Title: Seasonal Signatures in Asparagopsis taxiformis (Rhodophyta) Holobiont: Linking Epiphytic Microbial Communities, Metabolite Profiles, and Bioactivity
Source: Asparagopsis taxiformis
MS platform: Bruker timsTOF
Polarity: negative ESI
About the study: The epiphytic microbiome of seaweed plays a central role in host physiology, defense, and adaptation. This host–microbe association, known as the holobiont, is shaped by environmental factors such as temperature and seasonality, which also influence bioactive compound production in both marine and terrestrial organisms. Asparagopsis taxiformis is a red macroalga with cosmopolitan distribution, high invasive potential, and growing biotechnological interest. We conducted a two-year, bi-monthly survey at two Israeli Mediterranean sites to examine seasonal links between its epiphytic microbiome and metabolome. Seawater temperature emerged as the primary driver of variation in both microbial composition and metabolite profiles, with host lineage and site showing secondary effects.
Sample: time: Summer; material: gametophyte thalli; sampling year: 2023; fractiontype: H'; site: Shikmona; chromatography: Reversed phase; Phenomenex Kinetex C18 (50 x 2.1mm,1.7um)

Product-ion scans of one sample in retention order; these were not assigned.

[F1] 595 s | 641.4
	{283.3, 1.00}
	{316.1, 0.47}
	{284.3, 0.22}
	{641.4, 0.20}
	{161.1, 0.15}
	{511.6, 0.07}
	{582.5, 0.06}

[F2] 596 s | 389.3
	{329.3, 1.00}

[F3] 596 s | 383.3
	{383.4, 1.00}
	{355.3, 0.48}
	{383.3, 0.17}
	{283.3, 0.14}
	{356.3, 0.09}
	{284.3, 0.08}
	{381.3, 0.07}
	{126.9, 0.06}
	{383.2, 0.06}
	{337.3, 0.05}
	{339.3, 0.05}
	{357.3, 0.04}
	{255.2, 0.04}
	{308.4, 0.04}
	{357.0, 0.04}
	{355.3, 0.03}

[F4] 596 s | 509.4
	{509.3, 1.00}
	{364.2, 0.92}

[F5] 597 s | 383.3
	{383.4, 1.00}
	{355.3, 0.51}
	{356.3, 0.15}
	{283.3, 0.06}
	{337.3, 0.05}
	{255.2, 0.04}

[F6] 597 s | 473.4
	{473.4, 1.00}
	{387.3, 0.13}

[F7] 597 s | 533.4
	{473.4, 1.00}
	{474.4, 0.36}
	{126.9, 0.10}
	{475.4, 0.07}
	{533.4, 0.03}
	{473.4, 0.02}
	{474.6, 0.02}
	{387.3, 0.02}

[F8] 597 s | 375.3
	{299.0, 1.00}

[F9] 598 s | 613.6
	{283.3, 1.00}
	{284.3, 0.18}
	{285.3, 0.01}
	{534.4, 0.01}
	{281.2, 0.01}

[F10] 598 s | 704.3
	{642.6, 1.00}
	{643.6, 0.45}
	{644.6, 0.38}
	{126.9, 0.26}
	{641.6, 0.23}
	{131.0, 0.17}
	{283.3, 0.14}

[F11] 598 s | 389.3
	{329.3, 1.00}
	{330.3, 0.76}
	{329.3, 0.52}

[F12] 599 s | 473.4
	{473.4, 1.00}
	{310.3, 0.21}

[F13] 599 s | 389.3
	{329.3, 1.00}

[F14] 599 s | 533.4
	{473.4, 1.00}
	{474.4, 0.42}
	{126.9, 0.10}
	{475.4, 0.09}
	{533.4, 0.04}
	{219.1, 0.02}

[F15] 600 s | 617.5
	{531.4, 1.00}
	{363.2, 0.95}
	{601.4, 0.89}
	{283.3, 0.60}
	{532.4, 0.46}
	{602.5, 0.39}
	{364.2, 0.38}
	{617.5, 0.38}
	{284.3, 0.34}
	{285.3, 0.27}
	{309.3, 0.23}
	{603.5, 0.19}
	{533.4, 0.17}
	{232.2, 0.17}
	{218.0, 0.15}
	{309.3, 0.13}

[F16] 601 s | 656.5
	{656.5, 1.00}
	{126.9, 0.18}
	{374.2, 0.17}
	{281.3, 0.11}
	{656.4, 0.10}
	{187.0, 0.09}
	{375.2, 0.08}
	{312.3, 0.07}
	{565.0, 0.07}

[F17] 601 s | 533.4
	{473.4, 1.00}
	{474.4, 0.33}
	{126.9, 0.10}
	{475.4, 0.07}
	{533.3, 0.04}
	{387.3, 0.03}

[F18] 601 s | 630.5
	{630.5, 1.00}
	{630.5, 0.92}
	{126.9, 0.37}

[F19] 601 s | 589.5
	{589.5, 1.00}
	{241.2, 0.61}
	{283.3, 0.25}
	{347.2, 0.19}
	{255.2, 0.16}
	{534.3, 0.15}
	{115.0, 0.13}
	{348.2, 0.13}
	{284.3, 0.11}
	{349.2, 0.11}
	{161.0, 0.10}
	{200.6, 0.10}
	{242.2, 0.10}

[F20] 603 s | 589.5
	{589.5, 1.00}
	{241.2, 0.67}
	{255.2, 0.27}
	{283.3, 0.16}
	{256.2, 0.15}
	{347.2, 0.13}
	{242.2, 0.13}
	{333.2, 0.11}
	{533.3, 0.10}
	{113.0, 0.06}
	{116.9, 0.05}

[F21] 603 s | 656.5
	{656.5, 1.00}
	{374.2, 0.71}
	{126.9, 0.45}
	{656.5, 0.35}
	{312.3, 0.34}
	{281.2, 0.26}
	{265.2, 0.19}

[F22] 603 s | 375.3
	{126.9, 1.00}

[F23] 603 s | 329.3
	{329.3, 1.00}
	{283.3, 0.52}
	{284.3, 0.13}
	{313.3, 0.11}
	{311.3, 0.05}
	{312.3, 0.04}
	{283.2, 0.03}
	{312.3, 0.03}
	{295.2, 0.03}

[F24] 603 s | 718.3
	{312.3, 1.00}
	{313.3, 0.14}
	{313.3, 0.14}
	{126.9, 0.14}
	{670.6, 0.14}
	{281.2, 0.12}

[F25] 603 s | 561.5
	{561.5, 1.00}
	{561.4, 0.74}
	{227.2, 0.38}
	{319.2, 0.32}
	{561.4, 0.30}
	{242.2, 0.24}
	{501.4, 0.23}

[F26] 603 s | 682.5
	{126.9, 1.00}
	{682.5, 0.88}

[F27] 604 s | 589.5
	{589.5, 1.00}
	{241.2, 0.70}
	{255.2, 0.53}
	{347.2, 0.31}
	{533.3, 0.13}
	{113.0, 0.12}
	{283.3, 0.12}
	{126.9, 0.11}
	{333.2, 0.09}
	{256.2, 0.08}
	{242.2, 0.08}
	{284.3, 0.07}
	{333.2, 0.07}
	{535.4, 0.07}
	{534.4, 0.06}
	{257.2, 0.06}
	{281.3, 0.06}
	{116.9, 0.05}

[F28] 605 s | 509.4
	{509.3, 1.00}
	{363.2, 0.82}
	{126.9, 0.72}

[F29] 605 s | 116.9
	{116.9, 1.00}

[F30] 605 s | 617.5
	{601.5, 1.00}
	{531.4, 0.96}
	{363.2, 0.85}
	{532.4, 0.40}
	{602.5, 0.39}
	{617.5, 0.29}
	{603.4, 0.29}
	{364.2, 0.27}
	{283.3, 0.23}
	{283.3, 0.22}
	{615.5, 0.20}
	{533.4, 0.20}
	{126.9, 0.19}
	{255.2, 0.19}
	{617.4, 0.18}
	{284.3, 0.17}
	{261.0, 0.13}
	{381.2, 0.13}
